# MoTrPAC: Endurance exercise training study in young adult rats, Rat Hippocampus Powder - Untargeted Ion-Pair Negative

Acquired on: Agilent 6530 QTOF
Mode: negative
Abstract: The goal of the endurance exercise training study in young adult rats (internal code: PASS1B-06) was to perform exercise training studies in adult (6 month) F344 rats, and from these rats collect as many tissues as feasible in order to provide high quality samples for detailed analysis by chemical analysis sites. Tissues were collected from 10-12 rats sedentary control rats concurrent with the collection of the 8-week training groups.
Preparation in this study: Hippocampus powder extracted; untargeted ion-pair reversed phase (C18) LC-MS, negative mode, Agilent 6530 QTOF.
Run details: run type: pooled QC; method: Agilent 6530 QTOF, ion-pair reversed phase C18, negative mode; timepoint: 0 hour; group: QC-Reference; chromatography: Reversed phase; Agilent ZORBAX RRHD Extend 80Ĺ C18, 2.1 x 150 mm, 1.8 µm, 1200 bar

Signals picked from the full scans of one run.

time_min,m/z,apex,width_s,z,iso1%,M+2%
14.08,1124.046,1.1e3,11,-,-,-
14.08,1082.068,1.1e3,9,-,-,-
14.08,1023.039,1.0e3,13,-,-,-
14.08,1186.054,9.2e2,9,-,-,-
14.08,1165.925,8.6e2,23,-,-,-
14.08,921.044,7.9e2,7,-,-,-
14.08,958.044,7.7e2,12,-,-,-
14.10,1099.049,1.7e3,26,-,-,-
14.10,1087.057,1.3e3,17,-,-,-
14.10,1097.047,1.3e3,7,-,-,-
14.10,1153.057,1.3e3,17,-,-,-
14.10,1035.048,1.1e3,9,-,-,-
14.10,1190.067,1.1e3,9,-,-,-
14.10,1065.040,1.1e3,11,-,-,-
14.10,1194.076,1.1e3,6,-,-,-
14.10,936.055,9.3e2,13,-,-,-
14.10,897.024,9.2e2,17,-,-,-
14.10,862.054,9.0e2,5,-,-,-
14.10,918.061,8.9e2,8,-,-,-
14.10,890.054,8.9e2,6,-,-,-
14.10,999.054,8.8e2,5,-,-,-
14.10,1020.046,8.2e2,5,-,-,-
14.10,928.058,7.0e2,7,-,-,-
14.12,1135.046,1.7e3,32,-,-,-
14.12,1039.033,1.6e3,28,-,-,-
14.12,1163.065,1.4e3,12,-,-,-
14.12,1029.040,1.3e3,18,-,-,-
14.12,1142.047,1.1e3,8,-,-,-
14.12,1080.044,8.7e2,5,-,-,-
14.12,1006.048,7.9e2,9,-,-,-
14.12,886.061,7.0e2,10,-,-,-
14.12,957.014,6.6e2,9,-,-,-
14.12,879.038,6.5e2,7,-,-,-
14.13,834.043,9.7e2,19,-,-,-
14.15,1185.052,2.1e3,30,-,-,-
14.15,1143.044,2.0e3,21,-,-,-
14.15,1169.050,1.9e3,18,-,-,-
14.15,1139.047,1.7e3,16,-,-,-
14.15,1177.057,1.6e3,28,-,-,-
14.15,1115.044,1.5e3,20,-,-,-
14.15,1045.031,1.2e3,30,-,-,-
14.15,972.053,1.1e3,13,-,-,-
14.15,970.055,1.1e3,25,-,-,-
14.15,887.035,7.6e2,11,-,-,-
14.15,727.019,6.0e2,8,-,-,-
14.17,889.013,8.1e2,8,-,-,-
14.18,1117.047,1.9e3,31,-,-,-
14.18,1193.058,1.9e3,25,-,-,-
14.18,1197.061,1.7e3,20,-,-,-
14.18,1161.063,1.6e3,19,-,-,-
14.18,1040.043,1.6e3,23,1,100,-
14.18,1081.032,1.5e3,17,-,-,-
14.18,1053.040,1.4e3,37,1,89,-
14.18,1073.044,1.4e3,17,-,-,-
14.18,1159.059,1.3e3,18,-,-,-
14.18,1047.041,1.3e3,28,-,-,-
14.18,1096.064,1.3e3,8,-,-,-
14.18,1057.043,1.3e3,20,-,-,-
14.18,1060.037,1.2e3,12,-,-,-
14.18,995.039,1.1e3,13,-,-,-
14.18,975.036,8.9e2,15,-,-,-
14.18,892.046,8.1e2,9,-,-,-
14.18,687.008,6.6e2,6,-,-,-
14.18,554.003,6.5e2,12,-,-,-
14.20,1089.025,1.8e3,10,-,-,-
14.20,1131.052,1.7e3,29,-,-,-
14.20,1109.046,1.7e3,9,-,-,-
14.20,1187.049,1.7e3,19,-,-,-
14.20,1195.053,1.6e3,13,-,-,-
14.20,1083.043,1.6e3,22,-,-,-
14.20,1181.052,1.6e3,25,-,-,-
14.20,1170.066,1.6e3,11,1,116,-
14.20,494.297,1.5e3,20,-,-,-
14.20,1119.057,1.4e3,9,-,-,-
14.20,994.056,1.4e3,7,-,-,-
14.20,1106.054,1.4e3,7,-,-,-
14.20,1051.041,1.4e3,7,-,-,-
14.20,1069.045,1.3e3,6,-,-,-
14.20,1100.066,1.3e3,12,-,-,-
14.20,542.314,1.3e3,13,-,-,-
14.20,1150.071,1.3e3,9,-,-,-
14.20,1033.047,1.3e3,26,-,-,-
14.20,1166.073,1.2e3,10,-,-,-
14.20,528.474,1.2e3,7,-,-,-
14.20,1026.051,1.1e3,5,-,-,-
14.20,911.009,1.0e3,21,-,-,-
14.20,926.055,9.9e2,20,-,-,-
14.20,961.036,9.5e2,16,-,-,-
14.20,745.237,9.1e2,5,-,-,-
14.20,987.030,8.9e2,9,-,-,-
14.20,495.322,7.9e2,5,-,-,-
14.20,944.040,7.7e2,10,-,-,-
14.20,783.077,7.5e2,16,-,-,-
14.20,905.019,7.2e2,6,-,-,-
14.20,882.030,6.9e2,6,-,-,-
14.20,474.978,6.7e2,11,-,-,-
14.22,472.260,1.8e3,29,-,-,-
14.22,1151.046,1.8e3,19,-,-,-
14.22,1137.053,1.7e3,22,-,-,-
14.22,1064.057,1.6e3,8,-,-,-
14.22,1111.052,1.6e3,10,1,111,95
14.22,1035.036,1.6e3,23,-,-,-
14.22,1043.043,1.5e3,13,-,-,-
14.22,1157.059,1.5e3,14,-,-,-
14.22,1101.052,1.4e3,24,-,-,-
14.22,1033.026,1.4e3,20,-,-,-
14.22,575.285,1.4e3,7,-,-,-
14.22,989.038,1.2e3,23,1,88,68
14.22,988.065,1.1e3,14,-,-,-
14.22,899.019,1.1e3,10,1,65,-
14.22,992.047,1.1e3,14,-,-,-
14.22,999.030,1.0e3,9,-,-,-
14.22,932.037,9.8e2,8,-,-,-
14.22,595.994,9.0e2,11,-,-,-
14.22,971.034,8.5e2,6,-,-,-
14.23,1180.069,1.8e3,20,-,-,-
14.23,1141.048,1.7e3,33,-,-,-
14.23,1008.045,1.6e3,13,1,68,-
14.23,1190.074,1.6e3,16,-,-,-
14.23,1133.051,1.6e3,33,-,-,-
14.23,1061.048,1.5e3,24,1,80,-
14.23,1124.203,1.4e3,10,-,-,-
14.23,1077.043,1.4e3,24,-,-,-
14.23,469.031,1.3e3,13,-,-,-
14.23,960.054,1.0e3,5,-,-,-
14.23,956.047,1.0e3,6,-,-,-
14.23,963.049,9.7e2,16,-,-,-
14.23,415.353,9.6e2,11,-,-,-
14.23,937.028,8.4e2,20,-,-,-
14.23,908.051,8.1e2,10,-,-,-
14.23,946.021,7.8e2,6,-,-,-
14.23,447.319,6.4e2,7,-,-,-
14.25,1195.033,1.6e3,16,-,-,-
14.25,971.019,9.8e2,18,-,-,-
14.27,1191.049,1.8e3,14,-,-,-
14.27,1114.063,1.7e3,19,-,-,-
14.27,1103.037,1.7e3,14,-,-,-
14.27,1017.047,1.7e3,10,-,-,-
14.27,1105.045,1.7e3,20,-,-,-
14.27,1055.045,1.6e3,27,-,-,-
14.27,1052.052,1.6e3,19,-,-,-
14.27,1095.047,1.5e3,25,-,-,-
14.27,1145.054,1.5e3,21,-,-,-
14.27,1121.054,1.5e3,20,-,-,-
14.27,1172.047,1.5e3,11,-,-,-
14.27,1027.036,1.4e3,16,-,-,-
14.27,1054.061,1.3e3,10,-,-,-
14.27,1050.065,1.3e3,14,-,-,-
14.27,1091.041,1.3e3,12,-,-,-
14.27,512.307,1.2e3,27,-,-,-
14.27,469.285,1.1e3,19,-,-,-
14.27,919.029,1.1e3,33,-,-,-
14.27,922.044,8.9e2,13,-,-,-
14.27,896.030,7.4e2,7,-,-,-
14.27,574.304,6.9e2,7,-,-,-
14.27,924.029,6.5e2,11,-,-,-
14.27,917.007,6.5e2,9,-,-,-
14.27,859.016,6.3e2,10,-,-,-
14.27,872.023,6.0e2,6,-,-,-
14.28,1097.054,1.8e3,14,-,-,-
14.28,1126.034,1.7e3,8,-,-,-
14.28,1020.022,1.6e3,30,-,-,-
14.28,1155.028,1.3e3,22,-,-,-
14.28,1008.998,1.2e3,12,-,-,-
14.28,1003.015,1.1e3,24,-,-,-
14.28,907.006,7.4e2,6,-,-,-
14.30,407.265,1.8e3,19,-,-,-
14.30,1059.048,1.8e3,28,-,-,-
14.30,1128.054,1.7e3,10,-,-,-
14.30,1032.053,1.7e3,22,-,-,-
14.30,1134.061,1.6e3,14,-,-,-
14.30,1025.044,1.6e3,29,-,-,-
14.30,494.333,1.5e3,24,-,-,-
14.30,1065.043,1.4e3,9,-,-,-
14.30,964.033,1.3e3,13,-,-,-
14.30,1021.040,1.2e3,14,-,-,-
14.30,1020.049,1.1e3,11,-,-,-
14.30,1005.038,1.1e3,36,-,-,-
14.30,991.034,1.1e3,11,-,-,-
14.30,958.035,8.8e2,15,-,-,-
14.32,1088.030,1.9e3,28,-,-,-
14.32,987.016,9.5e2,28,-,-,-
14.32,902.015,9.0e2,18,-,-,-
14.33,1159.013,1.7e3,13,-,-,-
14.33,1007.015,9.6e2,9,-,-,-
14.33,886.994,8.4e2,14,-,-,-
14.35,1090.053,2.1e3,8,-,-,-
14.35,1161.046,2.0e3,12,-,-,-
14.35,1140.062,2.0e3,17,-,-,-
14.35,1189.049,1.8e3,18,-,-,-
14.35,1178.045,1.8e3,8,-,-,-
14.35,1136.060,1.8e3,19,-,-,-
14.35,1168.063,1.7e3,14,-,-,-
14.35,1186.063,1.6e3,14,-,-,-
14.35,1163.049,1.6e3,7,-,-,-
14.35,1142.057,1.6e3,16,-,-,-
14.35,1162.065,1.5e3,21,-,-,-
14.35,1159.047,1.5e3,15,-,-,-
14.35,1172.069,1.5e3,11,-,-,-
14.35,1022.047,1.5e3,18,1,73,-
